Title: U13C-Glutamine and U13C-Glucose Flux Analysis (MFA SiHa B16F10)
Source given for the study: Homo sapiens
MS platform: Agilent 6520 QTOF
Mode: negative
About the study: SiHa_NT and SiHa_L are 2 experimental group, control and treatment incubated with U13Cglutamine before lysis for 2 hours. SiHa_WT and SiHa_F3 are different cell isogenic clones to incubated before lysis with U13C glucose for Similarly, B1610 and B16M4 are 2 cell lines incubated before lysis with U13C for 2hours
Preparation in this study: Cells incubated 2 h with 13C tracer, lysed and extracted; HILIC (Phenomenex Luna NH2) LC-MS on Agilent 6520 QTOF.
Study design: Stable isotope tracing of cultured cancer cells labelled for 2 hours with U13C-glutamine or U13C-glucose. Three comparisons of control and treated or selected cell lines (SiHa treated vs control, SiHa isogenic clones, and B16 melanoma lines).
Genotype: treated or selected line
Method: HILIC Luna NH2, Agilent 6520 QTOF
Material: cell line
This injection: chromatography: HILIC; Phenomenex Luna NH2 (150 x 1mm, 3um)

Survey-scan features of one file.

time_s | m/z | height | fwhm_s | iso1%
395 | 241.074 | 1.2e3 | 13 | -
395 | 389.038 | 1.1e3 | 23 | -
396 | 174.015 | 4.0e3 | 66 | -
397 | 345.136 | 3.4e3 | 37 | -
397 | 355.093 | 2.0e3 | 22 | -
397 | 289.062 | 1.8e3 | 19 | -
399 | 292.072 | 2.3e3 | 37 | -
399 | 441.138 | 1.6e3 | 8 | -
399 | 435.074 | 1.5e3 | 24 | -
400 | 229.093 | 4.0e3 | 83 | -
400 | 321.107 | 2.7e3 | 78 | -
400 | 173.092 | 2.6e3 | 85 | -
400 | 197.022 | 2.4e3 | 72 | -
400 | 168.043 | 1.4e3 | 55 | -
400 | 244.083 | 1.3e3 | 45 | -
401 | 335.137 | 2.8e3 | 87 | -
401 | 221.051 | 2.5e3 | 22 | -
401 | 190.053 | 2.4e3 | 27 | -
401 | 433.074 | 1.9e3 | 54 | -
401 | 178.046 | 1.4e3 | 5 | -
402 | 120.039 | 1.7e3 | 40 | -
402 | 442.193 | 1.5e3 | 8 | -
402 | 221.011 | 1.4e3 | 13 | -
402 | 174.955 | 1.4e3 | 49 | -
402 | 116.962 | 1.2e3 | 59 | -
403 | 174.055 | 1.6e3 | 13 | -
403 | 430.061 | 1.4e3 | 70 | -
403 | 388.136 | 1.3e3 | 4 | -
404 | 247.043 | 1.4e3 | 19 | -
404 | 764.534 | 1.2e3 | 11 | -
404 | 449.167 | 1.2e3 | 17 | -
406 | 794.562 | 2.2e3 | 22 | -
406 | 793.572 | 2.0e3 | 64 | -
406 | 291.108 | 1.2e3 | 19 | -
406 | 131.070 | 1.2e3 | 14 | -
407 | 375.132 | 1.5e3 | 15 | -
407 | 173.957 | 1.4e3 | 83 | -
407 | 435.150 | 1.3e3 | 64 | -
408 | 442.183 | 1.4e3 | 20 | -
408 | 796.580 | 1.2e3 | 29 | -
409 | 331.264 | 1.3e3 | 36 | -
410 | 136.936 | 2.3e3 | 115 | -
410 | 435.072 | 1.7e3 | 39 | -
410 | 387.168 | 1.2e3 | 9 | -
410 | 168.038 | 1.1e3 | 25 | -
410 | 320.127 | 1.1e3 | 19 | -
411 | 572.480 | 3.2e3 | 46 | -
411 | 574.481 | 1.9e3 | 41 | 40
412 | 177.040 | 2.5e3 | 98 | -
412 | 795.573 | 2.2e3 | 59 | -
412 | 620.438 | 1.3e3 | 46 | -
412 | 736.533 | 1.2e3 | 21 | -
412 | 243.177 | 1.2e3 | 26 | -
413 | 792.570 | 4.0e3 | 66 | -
413 | 203.078 | 2.4e3 | 8 | -
414 | 166.018 | 2.6e3 | 23 | -
414 | 117.061 | 1.7e3 | 12 | -
414 | 432.140 | 1.3e3 | 6 | -
415 | 262.067 | 2.3e3 | 9 | -
417 | 618.429 | 3.8e3 | 50 | 44
417 | 616.429 | 3.1e3 | 48 | -
417 | 794.557 | 2.4e3 | 37 | -
417 | 459.151 | 1.8e3 | 28 | -
417 | 537.505 | 1.8e3 | 36 | -
417 | 573.483 | 1.5e3 | 33 | -
417 | 624.450 | 1.3e3 | 36 | -
417 | 622.445 | 1.3e3 | 48 | -
417 | 171.133 | 1.2e3 | 9 | -
418 | 120.039 | 1.8e3 | 33 | -
418 | 272.100 | 1.5e3 | 70 | -
419 | 218.021 | 2.9e3 | 64 | -
419 | 828.611 | 1.2e3 | 65 | -
419 | 598.530 | 1.1e3 | 19 | -
420 | 791.325 | 2.1e3 | 26 | 26
420 | 694.271 | 1.4e3 | 28 | 45
421 | 533.220 | 1.7e3 | 33 | -
422 | 824.599 | 2.3e3 | 64 | -
422 | 388.129 | 1.4e3 | 27 | -
422 | 432.145 | 1.4e3 | 17 | -
422 | 333.119 | 1.2e3 | 30 | -
422 | 602.543 | 1.2e3 | 39 | -
423 | 536.503 | 3.9e3 | 43 | -
423 | 617.436 | 1.5e3 | 41 | -
424 | 941.650 | 1.4e3 | 47 | -
425 | 835.532 | 3.9e3 | 63 | -
425 | 640.223 | 2.9e3 | 25 | 42
425 | 421.077 | 1.8e3 | 30 | -
425 | 295.997 | 1.2e3 | 17 | -
426 | 276.055 | 1.8e3 | 16 | -
426 | 354.031 | 1.4e3 | 36 | -
427 | 942.653 | 2.3e3 | 42 | -
427 | 556.203 | 2.3e3 | 33 | -
427 | 407.154 | 2.1e3 | 31 | 37
427 | 243.078 | 1.2e3 | 11 | -
428 | 825.610 | 2.3e3 | 9 | -
428 | 393.140 | 1.4e3 | 56 | -
428 | 572.177 | 1.3e3 | 31 | -
429 | 790.540 | 3.6e3 | 40 | -
429 | 193.058 | 3.0e3 | 36 | -
429 | 177.037 | 2.1e3 | 30 | -
429 | 400.097 | 1.5e3 | 34 | -
429 | 171.136 | 1.4e3 | 30 | -
429 | 278.041 | 1.2e3 | 17 | -
429 | 296.000 | 1.1e3 | 12 | -
430 | 235.179 | 2.1e3 | 85 | -
430 | 286.099 | 1.4e3 | 55 | -
431 | 736.527 | 1.7e3 | 50 | -
431 | 943.656 | 1.3e3 | 49 | 73
431 | 598.530 | 1.2e3 | 11 | -
432 | 497.202 | 2.8e3 | 55 | -
432 | 791.543 | 2.1e3 | 44 | -
432 | 352.087 | 1.9e3 | 11 | -
432 | 345.124 | 1.5e3 | 7 | -
432 | 796.575 | 1.2e3 | 22 | -
432 | 386.816 | 1.1e3 | 63 | -
433 | 825.606 | 1.8e3 | 61 | -
434 | 940.646 | 2.5e3 | 49 | -
434 | 361.137 | 2.4e3 | 59 | -
434 | 280.024 | 2.0e3 | 41 | -
434 | 388.815 | 1.2e3 | 104 | -
435 | 823.594 | 3.4e3 | 68 | -
436 | 407.155 | 2.1e3 | 27 | -
436 | 466.169 | 1.5e3 | 9 | -
436 | 389.306 | 1.4e3 | 107 | 32
437 | 212.076 | 1.4e3 | 51 | -
439 | 117.057 | 1.9e3 | 35 | -
440 | 441.150 | 2.2e3 | 9 | 34
441 | 883.585 | 1.9e3 | 42 | -
441 | 600.233 | 1.8e3 | 98 | -
441 | 221.056 | 1.2e3 | 10 | -
441 | 480.169 | 1.2e3 | 51 | -
443 | 93.034 | 2.0e3 | 72 | -
443 | 479.171 | 1.8e3 | 88 | -
443 | 276.056 | 1.8e3 | 33 | -
443 | 227.199 | 1.6e3 | 98 | -
443 | 382.112 | 1.3e3 | 43 | -
444 | 466.174 | 1.6e3 | 54 | 41
445 | 158.081 | 1.5e3 | 71 | -
445 | 173.956 | 1.3e3 | 44 | -
445 | 345.104 | 1.1e3 | 12 | -
446 | 203.072 | 1.5e3 | 13 | -
446 | 584.166 | 1.4e3 | 35 | -
446 | 295.998 | 1.3e3 | 39 | -
448 | 130.054 | 2.6e3 | 12 | -
449 | 120.041 | 1.2e3 | 7 | -
449 | 272.099 | 1.2e3 | 19 | -
450 | 477.162 | 1.3e3 | 42 | -
451 | 289.060 | 1.4e3 | 15 | -
452 | 359.116 | 1.2e3 | 67 | -
453 | 177.036 | 2.2e3 | 37 | -
453 | 846.600 | 2.2e3 | 57 | -
453 | 120.039 | 1.7e3 | 30 | -
453 | 421.077 | 1.5e3 | 24 | -
454 | 343.037 | 3.0e3 | 41 | -
454 | 810.528 | 2.3e3 | 57 | -
454 | 407.154 | 1.9e3 | 29 | -
454 | 228.160 | 1.4e3 | 23 | -
454 | 530.118 | 1.2e3 | 39 | -
456 | 845.613 | 2.3e3 | 103 | -
456 | 121.029 | 2.1e3 | 80 | -
456 | 280.026 | 1.6e3 | 6 | -
457 | 174.954 | 1.1e3 | 24 | -
459 | 464.238 | 2.1e3 | 40 | -
459 | 208.070 | 1.9e3 | 220 | -
459 | 212.075 | 1.2e3 | 34 | -
460 | 130.081 | 4.0e3 | 13 | -
460 | 193.053 | 2.6e3 | 44 | -
460 | 280.024 | 1.7e3 | 9 | -
461 | 125.006 | 3.2e3 | 70 | -
461 | 171.136 | 1.3e3 | 41 | -
462 | 847.611 | 2.6e3 | 69 | 63
462 | 408.175 | 2.0e3 | 39 | -
462 | 965.659 | 1.2e3 | 48 | -
462 | 385.107 | 1.1e3 | 10 | -
463 | 345.099 | 1.2e3 | 17 | -
464 | 283.262 | 3.4e3 | 94 | 23
464 | 352.117 | 1.4e3 | 10 | -
464 | 272.104 | 1.4e3 | 8 | -
464 | 811.532 | 1.3e3 | 52 | -
464 | 354.034 | 1.1e3 | 15 | -
466 | 134.059 | 2.9e3 | 67 | -
466 | 823.588 | 1.7e3 | 20 | -
466 | 389.306 | 1.2e3 | 39 | -
467 | 147.063 | 3.0e3 | 88 | -
467 | 745.547 | 1.2e3 | 75 | -
468 | 331.266 | 1.6e3 | 32 | -
469 | 130.085 | 3.5e3 | 38 | -
469 | 769.550 | 1.2e3 | 26 | -
469 | 880.019 | 1.1e3 | 16 | -
470 | 276.053 | 1.6e3 | 10 | -
470 | 280.027 | 1.3e3 | 7 | -
470 | 763.524 | 1.2e3 | 16 | -
470 | 719.530 | 1.2e3 | 49 | -
470 | 466.165 | 1.2e3 | 24 | -
471 | 239.070 | 1.5e3 | 10 | -
472 | 289.057 | 1.5e3 | 41 | -
474 | 472.204 | 1.2e3 | 16 | -
476 | 140.031 | 1.4e3 | 24 | -
477 | 321.106 | 3.8e3 | 17 | -
479 | 168.073 | 1.6e3 | 16 | -
